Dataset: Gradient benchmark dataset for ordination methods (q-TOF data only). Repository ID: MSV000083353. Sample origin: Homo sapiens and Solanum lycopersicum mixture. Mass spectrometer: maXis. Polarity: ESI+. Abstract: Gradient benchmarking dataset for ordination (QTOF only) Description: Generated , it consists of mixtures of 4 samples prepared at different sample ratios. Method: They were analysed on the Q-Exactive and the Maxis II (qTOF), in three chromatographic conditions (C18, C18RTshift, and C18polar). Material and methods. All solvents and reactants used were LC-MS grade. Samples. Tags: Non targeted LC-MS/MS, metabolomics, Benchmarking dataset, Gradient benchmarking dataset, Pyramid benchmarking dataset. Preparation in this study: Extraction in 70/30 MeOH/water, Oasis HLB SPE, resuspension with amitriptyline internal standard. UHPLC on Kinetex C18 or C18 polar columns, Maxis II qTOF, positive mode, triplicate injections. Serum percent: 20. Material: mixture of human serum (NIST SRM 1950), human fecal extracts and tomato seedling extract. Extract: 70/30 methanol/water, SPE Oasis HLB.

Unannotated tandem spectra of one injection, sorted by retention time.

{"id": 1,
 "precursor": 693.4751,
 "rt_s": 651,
 "ms2": [[379.278, 148], [355.196, 228], [339.160, 218], [338.169, 213], [337.168, 999], [335.161, 270], [334.171, 90], [239.059, 160], [225.040, 251], [203.021, 187], [199.027, 147], [191.002, 119], [189.003, 183], [174.990, 80]]}

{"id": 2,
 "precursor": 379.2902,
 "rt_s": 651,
 "ms2": [[358.238, 162], [357.234, 236], [341.227, 255], [340.222, 433], [339.223, 999], [322.226, 97], [321.209, 265], [190.997, 126], [167.022, 292], [149.010, 387], [119.084, 120], [109.099, 112], [108.090, 96], [98.973, 111]]}

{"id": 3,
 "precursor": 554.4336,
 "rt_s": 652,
 "ms2": [[413.258, 72], [395.244, 163], [376.277, 192], [357.233, 336], [340.223, 155], [339.221, 999], [321.210, 134], [265.251, 78], [223.049, 252], [191.020, 137], [167.023, 124], [149.130, 78], [149.014, 103], [131.000, 150]]}

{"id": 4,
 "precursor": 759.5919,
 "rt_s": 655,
 "ms2": [[437.219, 61], [405.291, 48], [404.285, 285], [403.282, 999], [380.287, 50], [379.283, 235], [376.317, 74], [375.197, 47], [359.219, 40], [303.267, 120], [184.073, 177]]}

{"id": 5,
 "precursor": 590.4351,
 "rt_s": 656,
 "ms2": [[419.244, 241], [402.242, 238], [401.236, 496], [400.770, 170], [378.240, 232], [377.238, 999], [360.229, 213], [359.225, 991], [210.127, 298], [198.127, 188], [189.123, 337], [187.148, 174], [180.117, 186], [98.975, 172]]}

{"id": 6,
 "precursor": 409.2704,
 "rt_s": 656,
 "ms2": [[203.179, 994], [191.178, 653], [189.165, 691], [187.147, 421], [177.166, 513], [175.147, 914], [161.131, 673], [149.132, 717], [147.117, 515], [135.117, 699], [133.100, 609], [121.099, 518], [109.099, 999], [95.084, 463]]}

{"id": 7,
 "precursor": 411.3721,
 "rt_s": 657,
 "ms2": [[203.179, 767], [201.163, 552], [191.178, 626], [189.162, 662], [177.163, 574], [175.148, 999], [161.131, 773], [149.132, 526], [147.116, 722], [135.115, 522], [133.101, 664], [121.101, 585], [119.084, 505], [109.100, 746]]}

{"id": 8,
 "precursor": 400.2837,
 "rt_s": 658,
 "ms2": [[377.234, 999], [359.224, 821], [343.244, 368], [337.198, 448], [147.119, 350], [145.097, 326], [135.116, 488], [134.996, 346], [131.087, 318], [121.102, 443], [119.088, 563], [98.975, 553], [93.069, 486], [91.054, 338]]}

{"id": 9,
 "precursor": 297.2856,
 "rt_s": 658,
 "ms2": [[265.252, 292], [247.244, 352], [163.149, 258], [149.133, 523], [139.111, 241], [135.116, 978], [125.095, 240], [121.100, 999], [111.080, 318], [109.100, 464], [107.085, 867], [97.062, 434], [95.084, 600], [93.069, 678]]}

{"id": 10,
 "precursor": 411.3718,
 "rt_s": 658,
 "ms2": [[203.180, 981], [189.164, 683], [177.163, 497], [175.147, 849], [161.133, 750], [149.133, 517], [147.117, 561], [135.115, 736], [133.100, 656], [121.100, 504], [119.084, 560], [109.101, 999], [107.083, 629], [95.083, 500]]}

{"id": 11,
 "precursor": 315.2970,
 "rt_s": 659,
 "ms2": [[265.256, 357], [247.242, 631], [191.179, 292], [177.165, 313], [163.147, 466], [149.132, 642], [135.115, 999], [121.099, 669], [109.100, 677], [107.084, 795], [97.102, 287], [97.064, 332], [95.085, 422], [93.069, 538]]}

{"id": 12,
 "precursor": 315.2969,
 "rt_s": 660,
 "ms2": [[265.253, 329], [247.240, 247], [191.178, 205], [163.145, 205], [149.132, 724], [135.116, 787], [121.100, 999], [111.080, 228], [109.099, 289], [107.084, 586], [97.100, 234], [97.062, 485], [95.085, 327], [93.068, 659]]}

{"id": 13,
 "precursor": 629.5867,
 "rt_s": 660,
 "ms2": [[298.282, 202], [297.279, 999], [266.256, 195], [265.252, 912], [248.245, 164], [247.242, 778], [191.179, 78], [177.163, 87], [163.147, 129], [153.127, 79], [149.132, 176], [135.116, 170], [121.100, 101], [111.115, 72]]}

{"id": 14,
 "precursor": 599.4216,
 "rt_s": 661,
 "ms2": [[439.217, 236], [438.223, 262], [437.218, 524], [395.207, 146], [375.199, 304], [335.187, 154], [322.281, 210], [321.279, 999], [303.269, 430], [283.047, 193], [197.048, 145], [187.026, 190], [183.031, 163], [121.099, 149]]}

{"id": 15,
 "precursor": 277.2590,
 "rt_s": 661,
 "ms2": [[219.060, 158], [149.020, 82], [133.097, 55], [121.099, 89], [119.086, 78], [109.064, 81], [107.084, 75], [105.067, 103], [96.049, 115], [95.049, 999], [91.055, 107], [81.060, 51]]}

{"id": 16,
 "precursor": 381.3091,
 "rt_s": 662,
 "ms2": [[285.258, 519], [159.116, 402], [147.116, 324], [145.101, 555], [135.115, 393], [133.101, 340], [131.085, 458], [121.100, 999], [119.085, 480], [113.059, 334], [109.100, 419], [107.085, 379], [95.084, 448], [93.068, 329]]}

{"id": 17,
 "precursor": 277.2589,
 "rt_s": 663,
 "ms2": [[277.255, 106], [133.101, 57], [121.096, 41], [109.062, 83], [105.069, 136], [96.051, 70], [95.048, 999], [93.070, 50], [91.053, 72], [81.068, 52], [79.054, 51]]}

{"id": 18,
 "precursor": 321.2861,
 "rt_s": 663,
 "ms2": [[147.117, 330], [145.102, 545], [135.116, 385], [131.082, 445], [121.099, 759], [119.085, 541], [113.059, 478], [109.100, 770], [107.083, 383], [105.070, 661], [95.084, 999], [93.069, 802], [91.054, 804], [81.070, 360]]}

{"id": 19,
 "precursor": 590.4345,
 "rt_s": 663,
 "ms2": [[419.248, 209], [402.239, 178], [401.237, 551], [400.775, 216], [400.274, 405], [378.238, 213], [377.236, 999], [360.228, 186], [359.227, 764], [335.226, 152], [321.280, 412], [219.133, 615], [210.127, 887], [189.122, 152]]}

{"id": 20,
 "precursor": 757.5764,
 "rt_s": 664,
 "ms2": [[405.290, 44], [404.285, 257], [403.282, 999], [378.271, 75], [377.266, 263], [184.073, 46]]}

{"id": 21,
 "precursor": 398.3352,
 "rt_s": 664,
 "ms2": [[377.237, 982], [360.229, 168], [359.226, 999], [335.222, 294], [321.276, 353], [219.020, 222], [191.021, 135], [159.116, 127], [135.114, 212], [121.100, 259], [116.987, 149], [107.083, 164], [98.973, 337], [95.083, 344]]}

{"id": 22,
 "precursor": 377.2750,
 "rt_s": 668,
 "ms2": [[295.263, 999], [199.029, 394], [191.002, 338], [130.997, 309], [122.065, 322], [121.098, 357], [121.063, 626], [114.061, 317], [113.061, 698], [111.039, 275], [101.016, 317], [95.084, 566], [95.049, 478], [93.072, 293]]}

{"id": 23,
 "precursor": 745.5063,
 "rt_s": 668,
 "ms2": [[584.437, 301], [583.435, 726], [377.264, 185], [333.243, 382], [308.231, 252], [307.227, 999], [259.205, 735], [241.196, 368], [231.211, 194], [231.174, 201], [185.133, 191], [161.133, 214], [121.100, 232], [109.100, 195]]}

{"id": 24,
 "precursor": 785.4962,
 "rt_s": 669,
 "ms2": [[535.284, 168], [492.265, 67], [491.260, 261], [429.257, 60], [411.240, 52], [404.285, 98], [403.284, 219], [393.229, 148], [377.274, 64], [369.226, 63], [351.218, 133], [307.230, 55], [185.077, 53], [184.073, 999]]}

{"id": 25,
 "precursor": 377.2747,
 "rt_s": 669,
 "ms2": [[352.225, 40], [295.267, 232], [125.018, 139], [113.059, 999], [113.034, 56], [98.973, 53], [95.079, 59], [95.049, 118]]}

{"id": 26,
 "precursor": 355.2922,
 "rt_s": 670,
 "ms2": [[295.262, 218], [278.257, 71], [277.253, 394], [114.062, 94], [113.059, 999], [95.048, 598]]}

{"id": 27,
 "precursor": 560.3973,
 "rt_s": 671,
 "ms2": [[411.206, 82], [309.170, 71], [295.263, 238], [278.256, 207], [277.252, 999], [209.084, 149], [201.041, 99], [199.043, 96], [197.048, 189], [187.026, 141], [183.030, 160], [173.011, 134], [113.059, 174], [95.049, 115]]}

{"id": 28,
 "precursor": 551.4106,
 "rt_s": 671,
 "ms2": [[453.246, 295], [370.231, 184], [369.232, 696], [352.225, 188], [351.219, 999], [295.265, 282], [277.253, 305], [224.137, 162], [219.018, 855], [215.129, 272], [206.125, 483], [177.009, 157], [113.059, 667], [95.050, 212]]}

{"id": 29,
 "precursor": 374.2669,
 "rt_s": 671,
 "ms2": [[370.230, 129], [369.230, 453], [352.230, 90], [351.220, 418], [333.206, 119], [309.169, 91], [295.261, 253], [277.247, 118], [219.021, 111], [195.017, 116], [134.994, 166], [113.058, 999], [98.974, 301], [95.047, 139]]}

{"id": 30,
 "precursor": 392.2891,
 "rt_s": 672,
 "ms2": [[374.269, 146], [348.290, 42], [154.050, 99], [137.042, 63], [136.039, 999], [110.058, 83], [108.044, 147]]}

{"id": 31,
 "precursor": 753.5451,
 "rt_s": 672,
 "ms2": [[403.280, 66], [400.255, 183], [399.250, 584], [378.270, 206], [377.267, 999]]}

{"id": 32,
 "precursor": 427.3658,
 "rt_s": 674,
 "ms2": [[409.345, 353], [215.179, 766], [203.179, 401], [201.163, 999], [189.164, 773], [187.146, 388], [177.163, 491], [175.150, 787], [163.146, 227], [161.130, 225], [159.116, 350], [147.115, 375], [133.100, 313], [121.100, 221]]}

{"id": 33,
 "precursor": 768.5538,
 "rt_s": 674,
 "ms2": [[400.253, 40], [399.250, 179], [395.276, 225], [394.289, 49], [393.280, 201], [392.279, 999], [392.230, 51], [377.269, 42], [374.266, 74], [184.077, 62], [136.038, 90]]}

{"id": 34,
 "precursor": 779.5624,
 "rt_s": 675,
 "ms2": [[405.292, 66], [404.285, 258], [403.282, 999], [400.257, 246], [399.250, 770]]}

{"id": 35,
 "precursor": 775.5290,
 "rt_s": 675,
 "ms2": [[403.281, 610], [401.259, 46], [400.253, 210], [399.248, 999], [396.283, 64], [395.280, 210], [393.290, 63], [392.273, 53], [184.072, 60], [133.105, 50]]}

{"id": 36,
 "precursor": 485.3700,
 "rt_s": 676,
 "ms2": [[483.343, 999], [467.345, 167], [466.332, 202], [465.337, 569], [246.244, 236], [203.178, 286], [201.163, 254], [200.198, 207], [177.165, 148], [135.120, 206], [133.097, 171]]}

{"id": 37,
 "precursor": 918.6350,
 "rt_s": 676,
 "ms2": [[900.587, 51], [882.573, 43], [864.570, 51], [509.309, 48], [508.305, 109], [492.299, 57], [491.300, 179], [490.295, 999], [357.281, 72], [338.257, 57], [337.248, 248], [319.241, 58]]}

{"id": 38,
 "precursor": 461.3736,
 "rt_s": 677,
 "ms2": [[427.361, 52], [231.139, 40], [219.141, 42], [205.120, 111], [203.108, 78], [191.106, 106], [177.092, 68], [165.091, 518], [163.111, 90], [150.101, 94], [149.095, 999], [121.100, 45]]}

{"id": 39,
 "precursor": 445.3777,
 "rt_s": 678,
 "ms2": [[427.355, 83], [205.123, 385], [203.107, 221], [191.108, 272], [189.089, 103], [177.091, 194], [175.110, 134], [166.092, 137], [165.090, 999], [163.108, 82], [151.078, 106], [150.099, 182], [149.096, 978], [135.079, 68]]}

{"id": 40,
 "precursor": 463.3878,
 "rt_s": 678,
 "ms2": [[427.358, 113], [231.137, 110], [219.137, 80], [205.122, 231], [203.106, 163], [191.105, 149], [189.091, 53], [177.090, 154], [175.111, 50], [166.094, 87], [165.090, 999], [163.111, 93], [149.095, 155], [137.096, 56]]}

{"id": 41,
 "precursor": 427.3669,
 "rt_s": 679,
 "ms2": [[231.136, 49], [219.140, 45], [217.123, 44], [205.122, 160], [203.107, 116], [191.106, 156], [189.090, 59], [177.090, 142], [175.110, 79], [166.094, 107], [165.090, 999], [163.112, 73], [149.095, 148], [137.094, 55]]}

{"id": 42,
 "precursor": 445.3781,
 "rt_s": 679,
 "ms2": [[427.355, 75], [231.137, 66], [219.140, 86], [205.121, 264], [203.106, 187], [191.106, 197], [189.129, 78], [189.090, 80], [177.091, 202], [175.113, 67], [166.094, 105], [165.091, 999], [163.111, 95], [149.094, 209]]}

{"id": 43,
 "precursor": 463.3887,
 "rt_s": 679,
 "ms2": [[427.358, 108], [231.138, 77], [219.138, 79], [217.124, 55], [205.122, 251], [203.107, 111], [191.107, 167], [189.091, 54], [177.091, 144], [175.111, 61], [166.094, 120], [165.091, 999], [163.111, 90], [149.095, 117]]}

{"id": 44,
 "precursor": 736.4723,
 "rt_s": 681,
 "ms2": [[428.370, 42], [310.089, 69], [309.095, 141], [308.092, 999], [245.060, 63], [233.059, 314], [180.049, 45], [179.048, 762], [166.094, 72], [165.091, 679], [162.021, 189]]}

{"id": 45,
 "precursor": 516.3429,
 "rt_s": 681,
 "ms2": [[238.070, 333], [196.059, 186], [179.050, 88], [178.049, 999], [161.041, 47], [160.038, 445], [144.056, 51], [134.059, 237], [132.043, 50], [104.049, 42]]}

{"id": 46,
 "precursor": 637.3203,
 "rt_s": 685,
 "ms2": [[583.250, 42], [582.246, 318], [581.242, 999], [526.184, 123], [525.181, 448], [469.116, 81], [394.088, 65], [393.087, 490], [338.025, 49], [337.025, 431], [239.048, 77], [147.115, 93]]}

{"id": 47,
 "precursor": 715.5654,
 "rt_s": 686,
 "ms2": [[404.285, 55], [403.284, 252], [336.259, 197], [335.257, 999], [177.052, 56]]}

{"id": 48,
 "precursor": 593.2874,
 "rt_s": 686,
 "ms2": [[591.453, 156], [591.255, 132], [564.246, 123], [535.265, 168], [534.259, 398], [533.255, 999], [497.421, 110], [461.241, 142], [460.218, 190], [447.211, 158], [335.250, 144], [334.234, 154], [331.218, 210], [281.131, 134]]}

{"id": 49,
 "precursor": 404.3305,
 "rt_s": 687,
 "ms2": [[247.932, 62], [167.087, 46], [166.085, 179], [131.046, 72], [121.083, 96], [120.080, 999], [93.067, 46]]}

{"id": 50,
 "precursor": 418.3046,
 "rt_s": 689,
 "ms2": [[400.283, 117], [264.121, 103], [250.109, 107], [246.112, 78], [236.090, 102], [232.098, 97], [222.074, 70], [218.080, 89], [204.064, 67], [180.029, 95], [154.049, 212], [152.032, 326], [136.038, 999], [108.044, 77]]}

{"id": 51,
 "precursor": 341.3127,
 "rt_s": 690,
 "ms2": [[281.283, 56], [137.129, 41], [123.118, 71], [109.101, 429], [97.101, 98], [96.089, 134], [95.085, 999], [93.068, 89], [81.068, 194], [79.054, 51]]}

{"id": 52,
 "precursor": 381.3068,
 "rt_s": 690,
 "ms2": [[321.280, 101], [303.268, 129], [149.136, 70], [145.102, 107], [135.114, 99], [131.087, 78], [119.086, 87], [113.059, 999], [109.100, 156], [98.972, 88], [95.085, 152], [95.047, 432], [95.029, 120], [81.069, 88]]}

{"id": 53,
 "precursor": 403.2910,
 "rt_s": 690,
 "ms2": [[397.962, 248], [331.962, 251], [329.962, 278], [321.281, 592], [254.927, 380], [245.106, 232], [133.971, 344], [120.082, 543], [117.958, 251], [115.967, 269], [113.060, 999], [95.050, 655]]}

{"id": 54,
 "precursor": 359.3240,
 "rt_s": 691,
 "ms2": [[123.115, 160], [111.117, 136], [110.104, 94], [109.100, 717], [97.100, 105], [96.086, 62], [95.085, 999], [83.080, 40], [81.068, 86], [79.054, 83]]}

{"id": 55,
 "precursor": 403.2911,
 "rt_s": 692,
 "ms2": [[343.258, 97], [225.185, 108], [191.108, 112], [178.093, 208], [177.093, 223], [173.130, 99], [137.058, 761], [125.020, 174], [121.100, 104], [119.950, 111], [115.965, 141], [113.058, 999], [109.061, 127], [95.046, 242]]}

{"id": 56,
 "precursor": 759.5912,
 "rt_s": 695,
 "ms2": [[405.285, 41], [404.286, 224], [403.281, 999], [381.294, 73], [380.285, 103], [379.282, 326], [184.073, 201]]}

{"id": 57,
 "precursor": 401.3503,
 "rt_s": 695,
 "ms2": [[191.106, 128], [177.090, 317], [163.075, 124], [151.074, 42], [138.062, 71], [137.059, 999], [109.064, 59]]}

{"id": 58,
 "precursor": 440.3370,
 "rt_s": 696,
 "ms2": [[425.299, 46], [306.285, 136], [305.281, 537], [203.184, 49], [200.078, 62], [199.073, 197], [176.986, 71], [176.045, 69], [160.051, 132], [159.036, 94], [158.033, 999]]}

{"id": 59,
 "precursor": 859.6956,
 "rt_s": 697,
 "ms2": [[857.660, 185], [443.342, 42], [442.336, 263], [441.333, 999], [440.326, 496]]}

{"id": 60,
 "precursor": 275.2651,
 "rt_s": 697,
 "ms2": [[256.252, 47], [138.058, 109], [137.059, 999], [110.071, 49], [109.064, 103], [107.084, 55]]}

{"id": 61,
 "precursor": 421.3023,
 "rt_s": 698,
 "ms2": [[401.336, 460], [400.334, 456], [375.189, 185], [331.217, 738], [313.205, 320], [191.108, 150], [178.094, 397], [177.089, 901], [152.032, 167], [150.067, 167], [139.070, 157], [138.066, 396], [137.058, 999], [136.047, 331]]}

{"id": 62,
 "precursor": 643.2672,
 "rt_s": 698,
 "ms2": [[641.436, 999], [627.463, 496], [377.272, 509], [375.175, 509], [359.259, 908], [301.218, 832], [236.136, 509], [229.025, 613], [226.107, 741]]}

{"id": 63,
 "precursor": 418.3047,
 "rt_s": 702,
 "ms2": [[400.284, 89], [264.122, 82], [250.107, 84], [236.092, 108], [232.097, 82], [222.076, 86], [218.082, 115], [204.065, 84], [180.029, 91], [154.049, 208], [152.034, 356], [136.038, 999], [110.060, 81], [108.043, 117]]}

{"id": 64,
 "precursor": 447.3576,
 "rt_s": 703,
 "ms2": [[429.340, 52], [428.332, 41], [205.120, 112], [203.105, 42], [191.105, 250], [177.093, 58], [175.107, 49], [165.092, 151], [152.079, 140], [151.075, 999], [150.069, 95], [149.095, 115], [123.082, 46]]}

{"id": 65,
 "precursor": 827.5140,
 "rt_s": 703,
 "ms2": [[566.545, 239], [520.293, 187], [519.294, 727], [472.214, 164], [469.328, 236], [440.269, 195], [414.304, 273], [408.324, 165], [407.314, 490], [399.335, 177], [382.316, 398], [381.315, 999], [363.294, 180], [357.271, 240]]}

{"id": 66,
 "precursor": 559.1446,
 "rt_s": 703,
 "ms2": [[432.320, 286], [360.027, 335], [358.066, 378], [357.068, 304], [355.058, 356], [285.011, 424], [227.043, 364], [226.037, 424], [225.044, 999], [224.063, 522], [223.061, 660], [208.028, 286], [177.095, 462], [169.058, 286]]}

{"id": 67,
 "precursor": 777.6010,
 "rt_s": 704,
 "ms2": [[422.292, 270], [421.292, 999], [421.239, 57], [379.272, 55], [189.003, 43], [184.073, 108]]}

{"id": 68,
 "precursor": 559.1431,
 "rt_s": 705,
 "ms2": [[357.068, 786], [356.072, 248], [302.062, 368], [301.062, 499], [300.063, 271], [299.065, 999], [287.014, 464], [286.012, 541], [285.012, 323], [227.040, 750], [226.043, 526], [225.045, 911], [224.066, 502], [223.063, 802]]}

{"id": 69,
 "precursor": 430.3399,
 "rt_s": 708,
 "ms2": [[166.087, 248], [149.059, 51], [121.084, 115], [120.080, 999], [95.084, 47]]}

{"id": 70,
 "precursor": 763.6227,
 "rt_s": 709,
 "ms2": [[408.319, 107], [407.314, 467], [380.286, 209], [379.282, 999], [250.178, 42]]}

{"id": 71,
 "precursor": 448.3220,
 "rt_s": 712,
 "ms2": [[387.284, 106], [287.274, 52], [189.133, 77], [166.091, 57], [165.088, 114], [151.080, 53], [150.098, 104], [149.096, 999], [147.120, 57], [133.105, 61], [121.102, 94], [109.099, 111], [107.078, 56], [95.090, 66]]}

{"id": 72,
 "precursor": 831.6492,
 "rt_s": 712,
 "ms2": [[449.315, 48], [448.313, 237], [447.309, 999], [408.317, 49], [407.310, 206], [387.290, 44]]}

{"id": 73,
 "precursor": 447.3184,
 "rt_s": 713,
 "ms2": [[444.284, 78], [388.299, 83], [387.287, 661], [327.267, 86], [287.275, 87], [165.094, 145], [150.101, 113], [149.135, 77], [149.097, 999], [135.116, 75], [121.101, 137], [107.082, 76], [95.084, 228], [93.069, 173]]}

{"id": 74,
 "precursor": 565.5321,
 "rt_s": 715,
 "ms2": [[266.255, 213], [265.253, 999], [247.242, 691], [191.179, 175], [177.163, 184], [163.147, 252], [153.128, 188], [149.132, 430], [139.112, 174], [135.116, 373], [121.100, 294], [109.100, 158], [107.085, 166], [95.084, 195]]}

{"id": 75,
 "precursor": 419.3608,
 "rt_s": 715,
 "ms2": [[400.334, 115], [273.223, 45], [191.106, 226], [178.094, 122], [177.090, 999], [163.075, 156], [152.033, 45], [150.065, 53], [149.094, 51], [138.065, 221], [137.059, 964], [136.050, 150], [109.064, 69]]}

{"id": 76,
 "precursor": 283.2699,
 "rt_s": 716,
 "ms2": [[247.242, 310], [177.165, 330], [149.132, 641], [139.111, 297], [136.121, 317], [135.116, 988], [121.101, 959], [111.079, 307], [109.101, 607], [107.085, 999], [97.099, 245], [97.064, 634], [95.085, 587], [93.068, 684]]}

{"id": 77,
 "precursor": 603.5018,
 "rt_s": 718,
 "ms2": [[357.233, 301], [340.225, 189], [339.221, 999], [321.211, 189], [225.164, 56], [221.156, 41], [184.074, 69], [159.113, 43]]}

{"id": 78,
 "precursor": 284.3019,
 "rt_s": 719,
 "ms2": [[177.163, 342], [149.123, 284], [135.119, 457], [133.101, 268], [123.115, 221], [121.100, 927], [111.076, 235], [109.104, 391], [107.084, 999], [97.063, 449], [95.089, 231], [93.071, 617], [91.052, 358], [81.069, 414]]}

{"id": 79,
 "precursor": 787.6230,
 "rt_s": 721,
 "ms2": [[785.481, 56], [407.307, 60], [406.303, 240], [405.299, 999], [184.073, 384]]}

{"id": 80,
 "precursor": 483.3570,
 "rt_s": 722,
 "ms2": [[481.361, 999], [339.217, 196], [282.913, 187], [256.264, 184], [193.999, 182], [177.165, 231], [144.970, 203], [109.062, 198]]}

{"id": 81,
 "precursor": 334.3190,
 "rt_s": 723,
 "ms2": [[278.247, 546], [261.217, 330], [182.158, 368], [166.121, 424], [154.120, 999], [138.129, 346], [135.078, 400], [121.100, 392], [110.057, 418], [107.086, 908], [98.061, 804], [95.085, 866], [93.069, 549], [81.070, 365]]}

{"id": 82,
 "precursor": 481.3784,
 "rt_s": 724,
 "ms2": [[431.209, 801], [313.210, 999], [252.953, 853], [181.995, 832]]}

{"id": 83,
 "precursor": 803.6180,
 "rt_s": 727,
 "ms2": [[422.296, 230], [421.293, 944], [407.303, 41], [406.301, 262], [405.298, 999], [361.272, 53]]}

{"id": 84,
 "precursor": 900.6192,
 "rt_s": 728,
 "ms2": [[866.589, 141], [865.584, 250], [864.579, 471], [711.531, 191], [509.315, 299], [508.308, 999], [492.307, 381], [357.272, 270], [356.270, 263], [355.265, 841], [339.266, 203], [337.250, 302], [309.256, 313], [245.156, 140]]}

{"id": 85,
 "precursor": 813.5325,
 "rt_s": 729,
 "ms2": [[535.302, 48], [519.293, 119], [185.075, 127], [184.073, 999]]}

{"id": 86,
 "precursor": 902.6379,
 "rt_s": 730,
 "ms2": [[493.315, 334], [492.311, 999], [492.253, 59], [357.280, 114], [339.268, 133], [201.166, 48]]}

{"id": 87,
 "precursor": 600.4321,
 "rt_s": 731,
 "ms2": [[441.300, 197], [440.290, 243], [365.248, 196], [352.240, 177], [340.240, 329], [299.201, 209], [287.202, 171], [221.156, 999], [203.142, 449], [181.121, 266], [171.119, 230], [165.090, 558], [163.112, 171], [145.100, 226]]}

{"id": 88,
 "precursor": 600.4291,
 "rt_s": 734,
 "ms2": [[440.293, 150], [340.239, 173], [299.202, 111], [287.201, 133], [247.170, 165], [222.158, 148], [221.153, 999], [203.142, 281], [181.120, 133], [165.091, 574], [159.116, 128], [157.101, 120], [147.080, 101], [145.100, 140]]}

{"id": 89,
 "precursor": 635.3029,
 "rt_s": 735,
 "ms2": [[633.455, 141], [608.283, 82], [607.294, 170], [607.254, 74], [604.268, 80], [577.273, 98], [576.268, 431], [575.265, 999], [548.259, 126], [547.269, 239], [533.223, 105], [475.211, 191], [474.211, 74], [357.228, 93]]}

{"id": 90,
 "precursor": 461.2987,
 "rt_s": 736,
 "ms2": [[414.345, 50], [401.271, 59], [205.124, 72], [203.102, 43], [166.096, 148], [165.090, 999], [137.094, 121]]}

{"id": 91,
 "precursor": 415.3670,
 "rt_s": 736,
 "ms2": [[273.223, 57], [255.209, 84], [205.122, 85], [192.111, 55], [191.106, 355], [177.090, 107], [161.131, 88], [152.078, 89], [151.075, 999], [123.080, 63]]}
